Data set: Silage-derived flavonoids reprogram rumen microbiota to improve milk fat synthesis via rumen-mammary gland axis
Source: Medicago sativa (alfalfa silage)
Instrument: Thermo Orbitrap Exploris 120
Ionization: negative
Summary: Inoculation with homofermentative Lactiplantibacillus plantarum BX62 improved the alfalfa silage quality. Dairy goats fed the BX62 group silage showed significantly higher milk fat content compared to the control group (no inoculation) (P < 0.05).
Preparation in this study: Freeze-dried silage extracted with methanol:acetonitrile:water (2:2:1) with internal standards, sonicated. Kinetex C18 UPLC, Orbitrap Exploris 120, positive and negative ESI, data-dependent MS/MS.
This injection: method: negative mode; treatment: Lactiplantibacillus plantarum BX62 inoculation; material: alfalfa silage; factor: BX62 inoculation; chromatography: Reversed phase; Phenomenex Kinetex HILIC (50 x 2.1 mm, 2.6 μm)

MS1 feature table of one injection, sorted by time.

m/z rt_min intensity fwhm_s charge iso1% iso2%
141.0164 0.16 6.2e6 2 - - -
141.0164 0.21 6.0e6 3 - - -
141.0164 0.27 6.5e6 5 - - -
236.9911 0.31 4.2e6 2 - - -
283.0274 0.31 3.4e6 3 1 16 14
383.0278 0.31 1.7e6 2 1 32 29
425.0384 0.31 1.6e6 2 1 32 23
335.9731 0.31 1.2e6 2 - - -
184.8856 0.31 9.4e5 2 - - -
379.0020 0.32 6.5e6 2 1 37 27
321.9644 0.32 2.8e6 3 - - -
348.9844 0.32 2.7e6 2 - - -
323.9627 0.32 1.4e6 2 - - -
446.0108 0.32 1.2e6 2 1 43 -
455.0359 0.32 1.2e6 2 - - -
332.9753 0.32 1.1e6 2 1 24 -
203.9988 0.32 1.0e6 3 - - -
306.9741 0.32 9.4e5 2 - - -
488.0212 0.32 2.8e6 2 1 38 44
461.0034 0.32 2.7e6 2 1 45 86
313.0252 0.32 2.4e6 3 1 31 23
686.0522 0.32 2.1e6 2 - - -
627.0265 0.32 2.0e6 2 1 50 28
563.0009 0.32 2.0e6 2 1 45 36
685.0489 0.32 1.9e6 2 - - -
625.0278 0.32 1.9e6 2 - - -
626.0292 0.32 1.7e6 2 - - -
561.0033 0.32 1.7e6 2 - - -
588.0210 0.32 1.6e6 2 - - -
744.0390 0.32 1.4e6 2 - - -
562.0046 0.32 1.4e6 2 - - -
787.0500 0.32 1.4e6 2 - - -
418.9923 0.32 1.2e6 2 1 41 59
590.0203 0.32 1.2e6 2 1 44 -
829.0609 0.32 1.1e6 2 - - -
786.0534 0.32 1.0e6 2 - - -
630.0299 0.32 9.9e5 2 - - -
525.0254 0.33 7.9e6 2 - - -
629.0566 0.33 7.6e6 2 1 50 22
628.0590 0.33 7.6e6 2 - - -
527.0243 0.33 5.2e6 2 1 44 28
526.0270 0.33 5.1e6 2 - - -
601.0249 0.33 4.1e6 2 1 59 67
401.0257 0.33 3.7e6 2 - - -
489.0437 0.33 3.3e6 2 1 26 -
669.0372 0.33 2.5e6 2 1 56 39
727.0602 0.33 2.4e6 2 - - -
687.0488 0.33 2.4e6 2 1 60 39
729.0584 0.33 2.3e6 2 1 55 44
643.0362 0.33 2.3e6 2 1 50 56
683.0241 0.33 2.1e6 2 - - -
728.0608 0.33 2.1e6 2 - - -
174.0012 0.33 2.0e6 3 - - -
543.0371 0.33 1.9e6 2 - - -
743.0383 0.33 1.8e6 2 - - -
684.0241 0.33 1.7e6 2 - - -
402.0269 0.33 1.7e6 2 - - -
685.0182 0.33 1.5e6 2 - - -
745.0359 0.33 1.4e6 2 - - -
403.0238 0.33 1.4e6 2 - - -
544.0378 0.33 1.4e6 2 - - -
545.0355 0.33 1.3e6 2 1 44 -
517.0005 0.33 1.3e6 2 - - -
583.0242 0.33 1.3e6 2 1 49 -
187.0089 0.33 1.2e6 2 - - -
483.0158 0.33 1.2e6 2 - - -
471.0313 0.33 1.1e6 2 - - -
447.0334 0.33 1.0e6 2 - - -
374.9895 0.33 1.0e6 2 - - -
329.0202 0.34 3.8e6 2 1 33 29
287.1086 0.34 3.6e6 2 1 18 -
429.1196 0.34 3.6e6 2 1 38 29
316.0123 0.34 3.6e6 2 1 28 24
420.9614 0.34 3.2e6 1 1 43 -
347.0306 0.34 2.6e6 2 - - -
322.9576 0.34 2.5e6 2 - - -
238.9707 0.34 2.5e6 2 - - -
273.0930 0.34 2.4e6 2 - - -
541.0129 0.34 2.3e6 2 1 53 73
415.1040 0.34 2.2e6 2 1 36 -
305.0186 0.34 2.0e6 2 - - -
336.9386 0.34 1.9e6 1 - - -
274.0019 0.34 1.9e6 2 1 26 21
287.0096 0.34 1.7e6 2 1 26 31
441.0127 0.34 1.7e6 2 - - -
180.9473 0.34 1.6e6 1 - - -
399.0019 0.34 1.3e6 2 - - -
387.1089 0.34 1.2e6 2 - - -
571.1311 0.34 1.2e6 2 - - -
599.0005 0.34 1.1e6 1 - - -
356.0306 0.34 5.3e6 2 - - -
98.9554 0.34 3.4e6 2 - - -
299.0011 0.34 2.9e6 2 1 17 27
349.0609 0.34 2.7e6 1 - - -
322.9850 0.34 2.6e6 2 - - -
280.9751 0.34 1.7e6 2 - - -
229.9972 0.34 1.7e6 2 - - -
243.0169 0.35 5.5e6 2 - - -
207.0501 0.35 5.0e6 2 - - -
178.9774 0.35 5.0e6 2 - - -
373.0461 0.35 4.5e6 1 1 33 30
262.0557 0.35 3.8e6 2 - - -
337.0759 0.35 3.6e6 2 - - -
294.9471 0.35 3.6e6 1 - - -
296.9441 0.35 3.1e6 2 - - -
501.1442 0.35 2.8e6 2 - - -
223.0449 0.35 2.5e6 2 - - -
152.9359 0.35 1.9e6 1 - - -
287.0360 0.35 1.8e6 2 - - -
355.0867 0.35 1.7e6 2 - - -
154.9331 0.35 1.7e6 1 - - -
311.9964 0.35 1.5e6 2 - - -
177.9805 0.35 1.2e6 2 - - -
275.1236 0.35 1.1e6 2 - - -
273.0568 0.35 1.1e6 1 - - -
115.0031 0.35 1.0e6 10 - - -
298.9411 0.35 1.0e6 2 - - -
146.0452 0.36 8.2e6 6 - - -
281.0865 0.36 6.0e6 6 1 12 -
231.0352 0.36 4.8e6 3 - - -
191.0189 0.36 3.6e6 3 - - -
189.9754 0.36 3.1e6 1 - - -
163.0241 0.36 2.9e6 3 - - -
341.0032 0.36 1.7e6 2 - - -
206.0066 0.36 1.4e6 2 - - -
244.0665 0.36 1.3e6 2 - - -
274.9569 0.36 1.1e6 1 - - -
108.9015 0.36 7.2e6 2 - - -
222.9772 0.36 6.1e6 2 - - -
110.8985 0.36 4.9e6 2 - - -
105.0188 0.36 3.4e6 5 - - -
323.0373 0.36 2.9e6 2 - - -
320.0377 0.36 2.7e6 2 - - -
243.9177 0.36 2.5e6 2 - - -
224.9744 0.36 2.4e6 2 - - -
353.0479 0.36 1.3e6 2 - - -
267.9619 0.36 1.2e6 2 - - -
275.0530 0.36 1.2e6 2 - - -
205.9619 0.36 1.2e6 2 - - -
206.9906 0.36 1.1e6 2 - - -
365.0475 0.36 1.0e6 2 - - -
132.9458 0.37 4.2e6 2 - - -
247.0214 0.37 3.9e6 2 - - -
276.0479 0.37 3.3e6 2 - - -
204.9778 0.37 2.9e6 2 - - -
186.0165 0.37 2.9e6 2 - - -
161.9723 0.37 2.5e6 2 - - -
329.0120 0.37 1.6e6 2 - - -
290.0634 0.37 1.4e6 2 - - -
262.0323 0.37 1.4e6 2 - - -
175.9878 0.37 1.3e6 2 - - -
260.0615 0.37 1.3e6 3 - - -
193.9796 0.37 1.2e6 2 - - -
206.9750 0.37 1.2e6 2 - - -
333.1055 0.37 1.2e6 2 - - -
219.0297 0.37 1.0e6 2 - - -
306.0584 0.38 7.9e6 2 1 13 -
216.0270 0.38 6.3e6 2 - - -
187.0005 0.38 6.3e6 2 - - -
268.1026 0.38 5.6e6 2 1 10 -
162.9563 0.38 5.2e6 2 - - -
145.0976 0.38 4.6e6 4 - - -
191.9827 0.38 3.2e6 2 - - -
200.0321 0.38 2.5e6 2 - - -
230.0427 0.38 2.5e6 2 - - -
187.0369 0.38 1.8e6 3 - - -
202.0115 0.38 1.7e6 2 - - -
245.0535 0.38 1.6e6 2 - - -
147.0658 0.38 1.4e6 2 - - -
145.0613 0.38 1.4e6 4 - - -
245.0420 0.38 1.3e6 5 - - -
207.0864 0.38 1.3e6 2 - - -
359.0226 0.38 1.2e6 2 - - -
227.0317 0.38 1.2e6 2 - - -
172.0009 0.38 1.1e6 2 - - -
263.0162 0.38 1.1e6 3 - - -
291.0112 0.38 1.0e6 3 - - -
293.0268 0.38 9.6e5 2 - - -
243.0741 0.38 9.5e5 2 - - -
259.0325 0.38 5.0e6 2 - - -
339.1755 0.38 3.4e6 2 - - -
402.1963 0.38 3.1e6 3 1 16 -
113.0351 0.38 2.7e6 3 - - -
275.0638 0.38 2.1e6 2 - - -
288.0590 0.38 2.1e6 2 - - -
302.0635 0.38 1.9e6 2 - - -
173.0447 0.38 1.9e6 2 - - -
261.0578 0.38 1.7e6 3 - - -
171.0141 0.38 1.7e6 3 - - -
259.0690 0.38 1.6e6 2 - - -
419.0585 0.38 1.4e6 2 - - -
325.1601 0.38 1.3e6 3 - - -
226.0689 0.38 1.3e6 2 - - -
307.0432 0.38 9.8e5 3 - - -
151.0604 0.39 8.0e6 2 - - -
154.0614 0.39 7.4e6 4 1 6 -
87.0084 0.39 7.4e6 10 - - -
312.1286 0.39 6.6e6 2 1 12 -
242.0425 0.39 6.4e6 2 1 13 -
164.0379 0.39 5.2e6 2 - - -
119.0344 0.39 3.2e6 4 - - -
342.1752 0.39 3.2e6 2 - - -
181.0709 0.39 3.1e6 2 - - -
211.0813 0.39 3.0e6 3 - - -
273.0846 0.39 2.7e6 2 - - -
121.0500 0.39 2.2e6 2 - - -
286.0772 0.39 1.8e6 2 - - -
298.1129 0.39 1.6e6 2 - - -
159.0292 0.39 1.6e6 5 - - -
201.0371 0.39 1.5e6 3 - - -
301.1126 0.39 1.5e6 3 - - -
328.1232 0.39 1.3e6 2 - - -
311.1810 0.39 1.3e6 2 - - -
294.1179 0.39 1.3e6 2 - - -
290.0720 0.39 1.3e6 3 - - -
230.9717 0.39 1.2e6 3 - - -
184.9934 0.39 1.0e6 2 - - -
315.1042 0.39 9.7e5 2 - - -
85.0291 0.39 9.6e5 18 - - -
239.0761 0.39 8.2e6 4 1 8 -
202.1075 0.39 7.5e6 2 1 8 -
303.0708 0.39 6.8e6 3 1 15 -
282.1544 0.39 4.5e6 2 - - -
261.0454 0.39 4.3e6 3 1 15 14
322.1128 0.39 3.7e6 3 - - -
244.0579 0.39 3.1e6 2 - - -
271.1023 0.39 2.5e6 2 - - -
177.0395 0.39 1.9e6 4 - - -
259.1651 0.39 1.8e6 1 - - -
341.1186 0.39 1.3e6 2 - - -
236.0763 0.39 9.8e5 7 - - -
250.0919 0.39 9.7e5 2 - - -
449.0686 0.39 9.5e5 2 - - -
316.0872 0.40 4.6e6 2 - - -
318.1030 0.40 4.6e6 1 - - -
334.0803 0.40 4.0e6 1 - - -
277.0229 0.40 3.8e6 2 - - -
157.0359 0.40 3.7e6 3 - - -
163.0604 0.40 3.4e6 5 - - -
200.0666 0.40 3.4e6 3 - - -
329.1076 0.40 3.1e6 3 - - -
310.1131 0.40 2.4e6 2 - - -
255.1073 0.40 2.4e6 2 - - -
320.0824 0.40 2.2e6 1 - - -
256.0216 0.40 2.2e6 2 - - -
332.0646 0.40 2.1e6 1 - - -
225.0968 0.40 2.1e6 3 - - -
264.1077 0.40 1.4e6 2 - - -
737.2329 0.40 1.1e6 3 - - -
244.0303 0.40 1.0e6 3 - - -
347.1293 0.40 1.0e6 2 - - -
266.0871 0.40 9.4e5 3 - - -
232.1179 0.41 7.6e6 2 1 11 -
173.0922 0.41 5.1e6 2 - - -
236.0587 0.41 4.9e6 3 - - -
129.0187 0.41 4.4e6 3 - - -
175.0603 0.41 3.7e6 3 - - -
217.1183 0.41 3.4e6 3 - - -
292.1023 0.41 3.3e6 3 - - -
148.0431 0.41 3.0e6 3 - - -
178.0631 0.41 2.3e6 3 - - -
231.0975 0.41 2.1e6 6 - - -
346.0436 0.41 2.0e6 1 - - -
401.1280 0.41 1.9e6 2 - - -
229.0817 0.41 1.8e6 4 - - -
415.1437 0.41 1.8e6 3 - - -
203.1027 0.41 1.7e6 3 - - -
217.0931 0.41 1.6e6 3 - - -
349.0552 0.41 1.6e6 2 - - -
313.1128 0.41 1.6e6 2 - - -
351.0762 0.41 1.5e6 2 - - -
330.0669 0.41 1.5e6 1 - - -
185.0558 0.41 1.5e6 3 - - -
333.0778 0.41 1.4e6 2 - - -
203.0664 0.41 1.4e6 2 - - -
342.1209 0.41 1.4e6 2 - - -
256.1289 0.41 1.3e6 3 - - -
419.0431 0.41 1.3e6 2 - - -
335.1081 0.41 1.3e6 2 - - -
355.1225 0.41 1.3e6 2 - - -
181.0167 0.41 1.2e6 3 - - -
211.1077 0.41 1.2e6 3 - - -
325.1125 0.41 1.2e6 3 - - -
371.1172 0.41 1.2e6 3 - - -
336.0601 0.41 1.1e6 3 - - -
343.1229 0.41 1.1e6 3 - - -
338.1079 0.41 1.1e6 2 - - -
184.0606 0.41 1.1e6 2 - - -
246.0656 0.41 8.1e6 3 - - -
215.1026 0.41 7.4e6 2 1 13 -
243.0610 0.41 5.8e6 3 - - -
206.0483 0.41 3.8e6 2 - - -
297.0813 0.41 3.7e6 2 - - -
257.0767 0.41 3.7e6 4 - - -
359.1180 0.41 3.6e6 3 1 15 -
367.0536 0.41 3.5e6 2 - - -
327.0917 0.41 2.9e6 2 - - -
252.9786 0.41 2.8e6 2 - - -
224.0779 0.41 2.4e6 2 - - -
235.0811 0.41 2.2e6 3 - - -
142.9978 0.41 2.1e6 2 - - -
183.0055 0.41 1.8e6 3 - - -
265.0919 0.41 1.8e6 3 - - -
332.1184 0.41 1.5e6 2 - - -
435.0205 0.41 1.4e6 1 - - -
226.0823 0.41 1.4e6 2 - - -
216.9924 0.41 1.3e6 3 - - -
217.0819 0.41 1.3e6 3 - - -
158.0450 0.41 1.1e6 3 - - -
213.0161 0.41 1.0e6 3 - - -
254.9755 0.41 9.8e5 1 - - -
248.1128 0.41 9.6e5 3 - - -
245.1131 0.42 6.8e6 6 - - -
251.0760 0.42 5.0e6 3 - - -
231.9664 0.42 2.8e6 3 - - -
365.0873 0.42 2.1e6 2 - - -
231.1338 0.42 2.0e6 3 - - -
398.0753 0.42 1.8e6 2 - - -
199.0714 0.42 1.7e6 3 - - -
150.0415 0.42 1.5e6 3 - - -
204.0503 0.42 1.4e6 6 - - -
389.1285 0.42 1.4e6 2 - - -
436.1379 0.42 1.4e6 5 - - -
244.1290 0.42 1.3e6 3 - - -
374.1435 0.42 1.2e6 2 - - -
308.0529 0.42 1.1e6 2 - - -
204.0867 0.42 1.1e6 7 - - -
305.0665 0.42 9.8e5 3 - - -
305.1162 0.43 6.5e6 6 - - -
291.0879 0.43 3.7e6 4 1 14 -
267.1450 0.43 3.2e6 6 1 15 -
348.0956 0.43 2.9e6 2 - - -
215.1390 0.43 1.6e6 2 - - -
149.0549 0.43 1.5e6 5 - - -
343.0872 0.43 1.3e6 4 - - -
349.0919 0.43 1.2e6 4 - - -
441.1226 0.43 1.1e6 2 - - -
253.1293 0.43 1.1e6 9 - - -
253.9979 0.43 1.1e6 2 - - -
203.0132 0.43 1.1e6 2 - - -
130.0503 0.43 7.6e6 3 - - -
218.0659 0.43 4.8e6 4 1 10 -
259.1287 0.43 4.8e6 4 1 16 -
71.0135 0.43 3.2e6 5 - - -
301.0775 0.44 6.6e6 3 1 11 6
142.0502 0.44 6.0e6 4 - - -
190.0711 0.44 3.5e6 3 - - -
249.0967 0.44 2.8e6 3 - - -
335.0280 0.44 2.7e6 2 - - -
323.0967 0.44 2.0e6 3 - - -
268.1289 0.44 1.5e6 3 - - -
229.0192 0.44 1.4e6 2 - - -
244.9969 0.44 1.2e6 3 - - -
188.0554 0.44 1.7e6 7 - - -
269.0515 0.44 1.7e6 3 - - -
265.0554 0.44 9.9e5 4 - - -
203.0553 0.44 9.6e5 4 - - -
391.0176 0.45 3.2e6 2 - - -
276.1075 0.45 2.7e6 3 - - -
262.1283 0.45 2.6e6 5 1 20 -
311.0971 0.45 2.4e6 3 - - -
363.0225 0.45 2.0e6 3 - - -
198.0398 0.45 1.2e6 3 - - -
157.0135 0.45 1.1e6 3 - - -
200.0554 0.45 9.8e5 4 - - -
173.0083 0.46 2.1e6 9 - - -
205.0707 0.46 1.4e6 4 - - -
257.0140 0.46 1.1e6 3 - - -
367.1227 0.46 5.2e6 3 1 14 -
147.0656 0.46 5.1e6 8 1 9 -
144.0659 0.46 2.0e6 3 - - -
439.1078 0.46 1.6e6 3 - - -
288.0112 0.46 1.4e6 4 - - -
188.0919 0.46 1.2e6 4 - - -
249.0603 0.46 1.2e6 3 - - -
312.1551 0.46 1.1e6 3 - - -
305.0267 0.47 2.6e6 4 - - -
340.1496 0.47 2.4e6 4 - - -
181.0973 0.47 1.7e6 4 - - -
202.0711 0.47 1.6e6 7 - - -
316.1499 0.47 9.7e5 3 - - -
274.0919 0.47 5.5e6 3 1 12 -
320.1337 0.47 3.6e6 5 - - -
182.0450 0.47 2.6e6 7 - - -
245.0054 0.47 1.0e6 4 - - -
133.0136 0.48 1.5e6 17 - - -
229.1546 0.48 1.3e6 5 - - -
340.1858 0.48 1.3e6 3 - - -
167.0108 0.49 1.3e6 7 - - -
396.1249 0.49 1.1e6 3 - - -
205.0343 0.49 1.0e6 11 - - -
180.0657 0.49 8.0e6 9 - - -
291.1073 0.49 5.0e6 3 1 13 -
324.1648 0.49 3.3e6 7 1 18 -
104.0065 0.49 2.8e6 11 - - -
223.0449 0.49 1.9e6 10 - - -
149.0529 0.49 1.5e6 6 - - -
112.9852 0.49 1.3e6 5 - - -
348.0957 0.49 1.2e6 3 - - -
238.0571 0.49 1.1e6 4 - - -
